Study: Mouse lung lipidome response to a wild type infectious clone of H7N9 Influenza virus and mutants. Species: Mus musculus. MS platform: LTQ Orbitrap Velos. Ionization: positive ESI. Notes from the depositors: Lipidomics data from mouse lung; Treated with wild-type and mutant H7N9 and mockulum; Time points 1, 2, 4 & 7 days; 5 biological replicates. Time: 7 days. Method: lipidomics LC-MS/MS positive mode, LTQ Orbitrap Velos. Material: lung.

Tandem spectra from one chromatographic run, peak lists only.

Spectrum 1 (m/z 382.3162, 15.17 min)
99.9946 (1), 100.9729 (2), 103.0669 (100), 104.1356 (2), 115.0968 (1), 123.0662 (1), 141.1013 (1), 175.0985 (49), 184.1323 (2), 187.0421 (2), 206.1283 (1), 222.2792 (2), 239.1635 (1), 241.1623 (2), 254.1671 (1), 270.1912 (1), 285.1482 (1), 319.2793 (5), 322.3591 (5), 324.3047 (3), 334.3330 (2), 337.1147 (29), 338.1415 (5), 339.1948 (2), 346.2436 (4), 348.3517 (1), 364.3273 (21), 365.2892 (19)

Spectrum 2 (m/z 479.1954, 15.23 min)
117.0101 (96), 118.0135 (21), 127.0155 (100), 128.0187 (10), 147.0205 (60), 148.0239 (16), 159.0207 (6), 165.0309 (14), 166.0344 (4), 179.0466 (35), 180.0501 (14), 184.0735 (4), 188.9717 (5), 195.0414 (14), 196.0443 (4), 206.9822 (8), 209.0574 (20), 210.0612 (10), 211.0522 (8), 212.0549 (7), 227.0676 (10), 228.0717 (5), 243.0180 (29), 244.0215 (11), 273.0289 (83), 274.0321 (44), 324.1802 (15), 354.1907 (24)

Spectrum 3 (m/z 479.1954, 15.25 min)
126.9865 (3), 146.9085 (7), 148.0080 (3), 179.0447 (2), 180.0527 (1), 195.0676 (5), 206.9571 (1), 209.0366 (1), 242.9485 (3), 244.0213 (2), 272.9839 (100), 274.0129 (62), 324.1651 (3), 337.3954 (2), 338.3378 (2), 339.2462 (11), 354.3105 (3), 399.3198 (1), 417.4059 (2), 424.2083 (3), 435.3561 (4), 450.3378 (3), 462.2863 (10), 463.2459 (3)

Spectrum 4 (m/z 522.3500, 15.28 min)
102.0551 (1), 104.1071 (50), 105.1104 (16), 106.1113 (1), 184.0733 (100), 185.0771 (37), 186.0777 (26), 339.2830 (2), 504.3347 (13), 522.3463 (39)

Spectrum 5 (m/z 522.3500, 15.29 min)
184.0298 (24), 185.0359 (8), 186.0342 (4), 337.3488 (1), 477.2962 (1), 502.4008 (4), 503.3539 (33), 504.3800 (100), 505.3935 (3)

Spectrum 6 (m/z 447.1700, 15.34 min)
141.1556 (5), 147.0852 (1), 159.0601 (5), 177.0897 (4), 189.2041 (1), 193.1404 (1), 205.1368 (1), 213.2404 (1), 215.1142 (13), 222.9972 (9), 241.0961 (5), 243.2377 (2), 258.9747 (15), 259.8003 (1), 271.2119 (20), 279.1381 (24), 289.1528 (8), 307.2390 (3), 335.1420 (100), 335.8324 (7), 383.3055 (1), 387.3551 (3), 388.3010 (1), 391.1208 (92), 392.1396 (2), 428.3440 (2), 429.3388 (4), 431.0895 (12)

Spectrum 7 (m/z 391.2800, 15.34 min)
149.0232 (100), 153.0419 (2), 167.0337 (11), 176.1116 (1), 177.0316 (2), 189.9669 (1), 223.0517 (13), 279.1149 (3), 335.0442 (9)

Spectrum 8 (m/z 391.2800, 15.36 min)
113.0932 (37), 148.9851 (100), 167.0932 (19), 223.0768 (1), 251.2448 (1), 261.1827 (15), 279.1425 (93), 280.1671 (1), 307.2281 (1), 327.2539 (1), 328.2676 (2), 331.2443 (1), 333.0742 (2), 335.1123 (11), 346.2629 (2), 373.2872 (8), 374.3232 (2)

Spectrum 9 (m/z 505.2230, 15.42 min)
90.8944 (28), 101.1365 (22), 144.0224 (19), 193.1921 (22), 211.0133 (20), 376.1735 (41), 410.8536 (23), 445.2634 (100), 455.7027 (27)

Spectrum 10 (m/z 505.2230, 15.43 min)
283.0814 (2), 297.1884 (2), 311.2454 (2), 341.1730 (2), 361.2971 (4), 362.3683 (5), 363.3640 (7), 364.3347 (14), 417.2438 (3), 419.1725 (2), 423.2961 (2), 428.8201 (2), 442.3127 (4), 443.4078 (2), 444.3117 (4), 445.2753 (16), 447.4260 (4), 449.2628 (2), 460.4259 (7), 463.3359 (4), 469.4924 (4), 470.4573 (2), 478.2507 (2), 485.4005 (5), 486.5195 (11), 487.3448 (69), 488.3036 (100), 489.1787 (5)

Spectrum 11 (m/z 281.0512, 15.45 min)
105.0921 (5), 111.1319 (2), 133.0945 (2), 139.1387 (2), 147.1821 (3), 149.1039 (4), 151.1436 (4), 155.1195 (2), 161.1528 (3), 163.0874 (3), 171.1227 (2), 177.1533 (2), 179.1822 (5), 189.1518 (2), 205.0441 (3), 207.0402 (3), 211.0953 (6), 221.1007 (96), 221.9035 (5), 223.1332 (6), 235.1619 (8), 239.1591 (4), 245.1638 (23), 253.2251 (5), 262.3033 (8), 263.1895 (100), 263.9240 (5), 272.1612 (2)

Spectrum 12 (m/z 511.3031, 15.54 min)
195.0686 (8), 232.2307 (6), 269.2940 (4), 283.2158 (6), 328.2246 (5), 339.3637 (26), 348.2071 (9), 367.9461 (5), 370.3249 (6), 389.2683 (5), 392.3728 (4), 419.4531 (6), 430.4518 (5), 436.3462 (4), 437.4546 (10), 447.7130 (6), 448.3873 (17), 451.2855 (20), 453.2975 (8), 455.1725 (6), 465.3735 (41), 466.3336 (100), 468.1902 (9), 475.3426 (23), 477.3600 (4), 493.3576 (63), 494.2449 (12), 502.5845 (7)

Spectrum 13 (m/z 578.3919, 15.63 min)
137.0502 (8), 183.9697 (15), 200.1025 (7), 233.2172 (7), 265.1999 (7), 273.1104 (8), 313.2906 (8), 348.2550 (8), 355.1856 (9), 373.4287 (9), 437.3766 (19), 459.2254 (12), 465.2751 (11), 473.3510 (16), 478.7259 (11), 479.4419 (9), 480.4475 (9), 481.1398 (8), 497.3292 (30), 503.4606 (14), 504.6674 (17), 515.3176 (21), 517.5275 (12), 519.2766 (21), 520.4822 (83), 533.4399 (35), 560.3947 (100), 561.3241 (57)

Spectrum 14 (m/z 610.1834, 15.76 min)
100.1128 (1), 147.0656 (1), 149.0449 (20), 167.0557 (4), 184.0733 (55), 221.0843 (30), 222.0146 (1), 225.0433 (2), 239.0949 (14), 266.9993 (6), 281.0514 (15), 285.0099 (34), 299.0620 (20), 326.9652 (1), 344.9770 (6), 355.0701 (100), 359.0249 (1), 400.9852 (13), 415.0370 (9), 418.9957 (6), 425.3264 (2), 472.3674 (1), 489.0550 (1)

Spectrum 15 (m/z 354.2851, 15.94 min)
103.0265 (100), 175.0347 (89), 266.9689 (2), 295.0129 (1), 296.3139 (1), 309.2473 (7), 318.2507 (1), 319.3061 (1), 336.2588 (10), 337.1923 (44)

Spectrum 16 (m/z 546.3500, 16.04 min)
125.0999 (2), 184.0641 (93), 208.1060 (1), 258.1457 (1), 361.3730 (9), 405.3374 (1), 441.2854 (5), 459.3287 (1), 483.4012 (3), 485.2983 (9), 486.3965 (2), 501.2787 (5), 528.4103 (100), 529.4203 (41)

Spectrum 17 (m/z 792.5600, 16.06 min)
509.3915 (1), 605.6993 (14), 606.6267 (16), 607.6367 (100), 608.5142 (2), 651.6512 (7), 705.6415 (1), 742.5576 (2), 774.5498 (5), 775.5909 (2)

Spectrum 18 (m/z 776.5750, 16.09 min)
112.0623 (3), 113.1331 (4), 117.0910 (13), 131.0699 (5), 133.0858 (100), 157.1189 (3), 177.1121 (21), 184.0731 (64), 342.2888 (3), 355.0690 (4), 461.7867 (3)

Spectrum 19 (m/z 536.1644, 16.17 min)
100.1118 (1), 104.1068 (2), 147.0658 (5), 149.0448 (58), 167.0553 (10), 184.0731 (8), 221.0842 (13), 223.0635 (9), 225.0426 (4), 239.0951 (6), 281.0511 (81), 283.0292 (2), 297.0818 (1), 299.0618 (100), 326.9653 (7), 341.0179 (10), 344.9760 (24), 355.0696 (2), 359.0287 (14), 399.0038 (1), 415.0366 (48), 503.1053 (2)

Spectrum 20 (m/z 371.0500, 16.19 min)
116.9680 (15), 118.9838 (2), 159.0148 (3), 161.0303 (2), 192.8971 (2), 195.0358 (100), 252.9548 (2), 268.9496 (8), 295.0017 (2), 310.9965 (10), 329.0072 (11), 353.0434 (4), 371.0544 (6)

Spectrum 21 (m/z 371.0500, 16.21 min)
109.0592 (1), 111.0795 (3), 128.9881 (15), 147.0213 (15), 160.9613 (2), 195.0594 (17), 227.2285 (1), 228.2099 (1), 237.1781 (2), 239.1241 (1), 241.2278 (15), 253.0775 (2), 259.1206 (57), 268.3276 (4), 269.0441 (4), 283.1622 (2), 286.9878 (2), 294.9729 (7), 307.3453 (3), 308.2197 (2), 311.0996 (13), 312.9752 (1), 325.3736 (6), 326.2868 (6), 328.9729 (100), 329.9931 (5), 353.2311 (27), 355.0318 (36)

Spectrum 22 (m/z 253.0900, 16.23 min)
123.1595 (2), 125.0946 (3), 137.1728 (4), 153.0910 (2), 169.0692 (4), 175.0853 (6), 177.0701 (1), 179.1176 (4), 188.2154 (2), 193.0865 (8), 195.0178 (36), 197.1293 (13), 207.2096 (15), 211.0294 (32), 213.0003 (1), 217.2658 (12), 235.1678 (100)

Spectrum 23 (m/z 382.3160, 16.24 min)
103.0755 (100), 359.3795 (5), 382.3200 (11)

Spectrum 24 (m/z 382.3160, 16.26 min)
103.0566 (100), 137.1330 (1), 144.1700 (1), 159.0847 (1), 164.0546 (1), 175.0402 (61), 177.1498 (2), 180.1210 (2), 200.1321 (1), 220.1423 (2), 222.2171 (2), 255.1693 (1), 276.1693 (1), 292.0174 (1), 293.1073 (2), 301.3122 (1), 305.2272 (1), 306.1360 (1), 308.3069 (3), 328.3699 (2), 337.3109 (39), 338.0190 (4), 340.2818 (3), 347.3546 (2), 350.3767 (2), 354.6749 (1), 364.2735 (42), 365.3069 (4)

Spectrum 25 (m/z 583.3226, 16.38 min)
194.9867 (1), 211.9088 (1), 301.2371 (1), 335.1227 (2), 341.2682 (29), 398.3320 (2), 421.3157 (2), 427.3091 (2), 435.3196 (1), 440.4753 (2), 443.1929 (1), 451.3343 (2), 455.2365 (1), 462.4036 (1), 465.1180 (1), 481.2627 (1), 495.1895 (1), 497.3018 (1), 505.5182 (1), 520.4061 (12), 521.3964 (2), 525.3978 (4), 537.6701 (4), 538.3451 (10), 547.0222 (2), 562.8640 (1), 565.2905 (100), 566.4696 (5)

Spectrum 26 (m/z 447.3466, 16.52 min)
85.1056 (18), 141.0751 (76), 149.0451 (7), 157.2037 (3), 161.1196 (3), 183.0235 (3), 185.1186 (3), 211.1907 (3), 259.2085 (3), 287.2137 (4), 289.1523 (100), 307.1530 (40), 331.2159 (3), 335.3274 (5), 343.1309 (5), 353.2479 (12), 354.3141 (3), 384.3330 (5), 386.9953 (5), 389.2914 (6), 391.1406 (21), 392.2211 (4), 411.3167 (4), 415.3422 (2), 429.2686 (20), 430.2980 (9), 431.0945 (74), 447.3525 (19)

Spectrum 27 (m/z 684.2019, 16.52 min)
100.1122 (3), 145.1930 (2), 147.0649 (4), 149.0448 (29), 167.0556 (6), 184.0732 (29), 209.0196 (2), 221.0839 (42), 223.0631 (5), 225.0428 (33), 239.0950 (14), 266.9991 (7), 273.1218 (2), 281.0507 (14), 285.0099 (21), 295.1018 (3), 299.0617 (16), 341.0179 (68), 343.0012 (3), 355.0697 (64), 359.0284 (100), 400.9860 (12), 415.0348 (2), 418.9956 (7), 429.0884 (35), 475.0005 (5), 489.0488 (3), 534.4808 (2)

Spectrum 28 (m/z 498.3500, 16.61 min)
104.1070 (5), 105.1105 (2), 124.9999 (2), 184.0733 (100), 185.0770 (42), 186.0777 (31), 315.2790 (1), 480.3362 (4), 498.3445 (1)

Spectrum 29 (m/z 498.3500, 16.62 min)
183.9904 (74), 185.0059 (36), 186.0127 (27), 435.3757 (4), 443.0725 (4), 453.3344 (4), 478.3554 (4), 479.3647 (2), 480.3542 (100), 481.3193 (4)

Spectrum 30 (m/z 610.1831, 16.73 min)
104.1068 (1), 147.0659 (1), 149.0448 (15), 167.0559 (2), 184.0731 (48), 221.0839 (28), 225.0430 (2), 239.0946 (12), 266.9991 (4), 268.9771 (2), 281.0511 (15), 285.0095 (30), 299.0616 (18), 313.2729 (2), 326.9647 (1), 344.9760 (4), 355.0695 (100), 400.9837 (13), 415.0357 (10), 418.9951 (7), 425.3251 (3), 489.0549 (2)

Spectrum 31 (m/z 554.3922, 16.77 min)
133.0883 (4), 194.9909 (3), 221.1573 (3), 265.1302 (5), 273.0239 (3), 283.9728 (11), 307.2943 (3), 327.2866 (5), 378.3457 (3), 382.4200 (3), 413.2641 (30), 433.4841 (3), 451.4426 (4), 473.2584 (9), 477.5266 (3), 491.3650 (29), 494.2864 (11), 496.3067 (60), 498.4247 (4), 508.5107 (3), 509.4348 (100), 510.3532 (5), 518.4828 (3), 523.3651 (3), 524.4325 (3), 525.3163 (3), 536.3098 (19), 537.4712 (35)

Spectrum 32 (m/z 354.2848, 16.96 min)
103.0624 (100), 119.0498 (1), 175.0280 (75), 252.1681 (1), 267.0058 (4), 296.0873 (1), 309.1296 (9), 310.0753 (1), 335.6617 (2), 336.4069 (13), 337.1752 (39)

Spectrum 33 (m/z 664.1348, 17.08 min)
183.9478 (25), 324.1710 (5), 478.5008 (14), 479.4128 (16), 510.2072 (5), 518.3645 (14), 523.4862 (18), 525.5310 (5), 543.7233 (5), 551.4464 (4), 552.3831 (8), 565.4797 (4), 589.1822 (4), 590.2489 (9), 605.3421 (5), 605.9544 (4), 607.4727 (33), 608.4412 (20), 619.2166 (26), 621.4552 (100), 622.4091 (5), 627.8213 (5), 628.6442 (8), 629.5704 (8), 632.4844 (4), 645.4395 (23), 646.4980 (47), 647.5154 (24)

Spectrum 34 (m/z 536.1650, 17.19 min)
100.1125 (2), 147.0656 (4), 149.0449 (57), 167.0553 (12), 176.9926 (1), 184.0735 (2), 195.0026 (3), 221.0844 (13), 223.0636 (10), 225.0425 (4), 239.0950 (6), 281.0513 (77), 283.0309 (2), 297.0863 (2), 299.0619 (100), 326.9654 (7), 341.0180 (11), 341.3032 (1), 344.9762 (21), 355.0683 (2), 359.0284 (18), 395.2772 (2), 415.0367 (42), 503.1060 (2)

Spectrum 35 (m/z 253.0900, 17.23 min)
85.0295 (2), 109.1238 (2), 111.1505 (5), 121.1367 (4), 123.0998 (4), 125.0981 (6), 137.1377 (4), 141.1687 (5), 151.1225 (9), 155.1037 (3), 168.9861 (9), 171.1945 (3), 175.0927 (11), 179.0551 (3), 183.1205 (5), 189.1581 (2), 191.0932 (2), 193.1143 (22), 193.9513 (3), 195.0213 (43), 197.0507 (20), 207.1811 (16), 209.1811 (2), 210.0806 (3), 211.0264 (59), 217.2047 (21), 235.1754 (100), 236.1169 (2)

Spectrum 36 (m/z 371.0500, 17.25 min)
111.0884 (2), 129.0350 (16), 147.0029 (15), 161.0479 (3), 195.0294 (24), 203.1575 (2), 237.1224 (2), 241.0700 (16), 252.9361 (2), 259.1619 (49), 268.2748 (7), 268.9968 (6), 283.2887 (2), 287.0530 (2), 295.0290 (12), 311.0630 (12), 313.1573 (6), 315.3147 (2), 325.3843 (7), 326.2397 (7), 327.8792 (4), 328.9756 (100), 329.7163 (4), 335.2399 (2), 352.2887 (5), 353.1237 (25), 354.0738 (5), 355.1454 (34)

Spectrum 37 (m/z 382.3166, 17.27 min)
103.0139 (100), 119.1388 (2), 159.0614 (1), 175.0437 (50), 221.2205 (1), 251.0732 (2), 259.1550 (1), 276.3097 (1), 281.1862 (2), 283.2821 (2), 294.2105 (2), 297.2417 (2), 299.3521 (1), 301.3528 (1), 312.0089 (1), 318.3791 (1), 319.2524 (4), 322.2858 (5), 323.2451 (3), 324.7044 (1), 337.1489 (32), 337.9829 (5), 340.3293 (2), 346.2599 (3), 354.2473 (4), 364.1643 (31), 365.2545 (14)

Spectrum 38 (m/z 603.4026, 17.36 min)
133.0477 (1), 245.2513 (1), 263.2427 (4), 265.3308 (3), 267.3101 (1), 300.9386 (1), 319.2334 (2), 321.2412 (2), 341.3115 (2), 462.4435 (1), 479.8213 (1), 491.3353 (1), 493.5472 (1), 498.2339 (1), 518.3997 (23), 522.4683 (2), 527.3555 (1), 529.5488 (2), 540.4705 (2), 543.4390 (3), 544.2766 (8), 545.3920 (100), 547.5113 (1), 558.4342 (2), 568.2451 (2), 584.8376 (3), 585.4772 (8), 586.3079 (5)

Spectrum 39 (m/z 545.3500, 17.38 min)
100.1116 (4), 104.1069 (43), 105.1103 (11), 146.9816 (9), 160.9567 (4), 184.0730 (100), 185.0768 (18), 320.8436 (5), 504.1644 (4)

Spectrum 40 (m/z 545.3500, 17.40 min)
142.9724 (3), 184.0160 (31), 184.9922 (2), 346.2068 (3), 360.4227 (3), 382.2296 (3), 395.2227 (3), 408.3859 (2), 414.1751 (3), 415.2854 (2), 421.4083 (2), 440.3497 (3), 441.2350 (4), 459.3010 (3), 464.3502 (4), 469.2600 (2), 473.2527 (3), 482.2545 (5), 484.6551 (4), 485.4336 (8), 486.2856 (41), 487.2874 (6), 500.3125 (20), 503.3615 (4), 509.4467 (5), 527.3674 (76), 528.3157 (100), 536.3531 (4)

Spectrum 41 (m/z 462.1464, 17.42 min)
125.0766 (2), 141.1458 (1), 176.9877 (1), 195.1595 (1), 213.0875 (2), 265.2144 (1), 308.3492 (7), 341.1753 (1), 343.4106 (1), 362.4436 (2), 370.7133 (1), 381.3115 (3), 385.6895 (1), 388.3824 (2), 399.3417 (8), 400.3138 (1), 401.4749 (1), 402.3096 (2), 404.2265 (1), 406.2794 (1), 416.7108 (2), 417.4388 (6), 427.3425 (1), 443.4257 (3), 444.4976 (46), 445.1617 (100), 446.2830 (2)

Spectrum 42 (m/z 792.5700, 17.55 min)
532.3559 (1), 605.5370 (11), 606.6023 (14), 607.5873 (100), 608.6254 (3), 651.6421 (3), 674.6876 (1), 690.1613 (1), 734.5803 (1), 774.4033 (7), 775.4816 (6)

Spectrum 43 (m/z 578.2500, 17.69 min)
184.0713 (2), 249.8648 (2), 268.0812 (4), 278.0594 (1), 294.0087 (3), 321.9843 (59), 323.8807 (2), 424.3330 (1), 437.3330 (13), 457.1813 (1), 488.2678 (11), 489.3348 (1), 501.1550 (2), 504.2989 (2), 505.2685 (1), 506.3180 (1), 517.4937 (2), 518.4020 (13), 519.2166 (2), 520.2977 (6), 530.3197 (1), 532.4906 (2), 533.3615 (2), 548.3604 (1), 560.3022 (100), 561.4696 (3), 569.9825 (4)

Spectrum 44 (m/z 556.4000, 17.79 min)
219.2200 (3), 227.2817 (3), 275.2359 (3), 285.8743 (3), 289.2401 (3), 355.2112 (3), 371.3198 (4), 393.3493 (2), 415.3280 (92), 416.1535 (3), 433.4105 (8), 442.2023 (3), 451.4222 (6), 465.4088 (5), 475.4381 (5), 491.8597 (3), 493.4816 (23), 496.5152 (2), 497.3505 (21), 498.4660 (100), 500.5270 (4), 510.4144 (2), 511.4376 (16), 520.4698 (3), 526.3960 (3), 538.4111 (11), 539.5159 (43), 540.4025 (2)

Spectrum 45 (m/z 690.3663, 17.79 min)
104.1067 (12), 151.9239 (6), 156.2002 (6), 184.0730 (100), 292.2107 (6), 297.1556 (6), 308.2975 (7), 313.2772 (11), 331.8715 (6), 341.3032 (9), 357.2501 (6), 373.0583 (7), 405.8252 (7), 463.8809 (7), 507.3264 (29), 641.8040 (7)

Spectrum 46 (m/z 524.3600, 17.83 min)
125.0112 (2), 184.0493 (100), 185.0102 (24), 186.0291 (17), 240.0504 (1), 339.3069 (8), 368.1108 (1), 461.3353 (4), 478.3388 (7), 479.4881 (7), 495.0825 (1), 496.4425 (9), 497.4157 (3), 504.4007 (2), 505.4231 (15), 506.3753 (82), 507.2700 (4), 515.6772 (2)

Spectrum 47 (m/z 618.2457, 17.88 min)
102.0915 (3), 104.1071 (45), 124.0734 (3), 135.0804 (2), 146.9818 (4), 166.9406 (4), 184.0732 (17), 185.0980 (100), 186.1058 (2), 206.0550 (5), 226.0140 (45), 229.0877 (3), 230.9106 (2), 242.9119 (2), 260.0659 (2), 284.9229 (2), 288.9778 (19), 289.9859 (3), 305.9805 (36), 313.2743 (2), 346.0117 (7), 457.2324 (16), 478.3287 (27), 515.3299 (7), 516.3049 (2), 574.4031 (24), 600.2344 (2), 618.2464 (37)

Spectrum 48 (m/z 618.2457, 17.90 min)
184.0791 (2), 225.9557 (14), 288.9641 (1), 305.9524 (4), 344.0331 (1), 346.0418 (2), 477.3775 (2), 478.3624 (15), 516.3982 (2), 558.3490 (2), 559.4324 (2), 573.4014 (3), 574.4216 (100), 575.3364 (3), 600.3153 (13), 601.4247 (3)

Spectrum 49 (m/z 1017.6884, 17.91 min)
104.1071 (18), 124.9999 (2), 184.0733 (100), 478.3280 (5), 496.3392 (20), 504.3443 (2), 522.3554 (4)

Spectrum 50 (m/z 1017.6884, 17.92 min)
478.4116 (16), 496.3676 (100), 504.3457 (11), 510.4254 (8), 522.3555 (92), 536.4960 (5), 599.5229 (1), 607.5378 (1), 625.4670 (43), 679.4598 (8), 958.7635 (3)

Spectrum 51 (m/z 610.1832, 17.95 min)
104.1070 (3), 147.0652 (2), 149.0449 (15), 167.0553 (3), 184.0732 (26), 185.0774 (1), 203.0075 (3), 206.0553 (2), 221.0842 (27), 225.0423 (2), 239.0950 (12), 262.0813 (3), 266.9989 (5), 281.0512 (15), 285.0096 (29), 297.9510 (2), 299.0617 (19), 326.9670 (1), 344.9756 (5), 355.0698 (100), 359.0292 (1), 373.0822 (1), 400.9847 (11), 415.0366 (9), 418.9950 (6), 425.3266 (3), 489.0564 (2), 507.1201 (2)
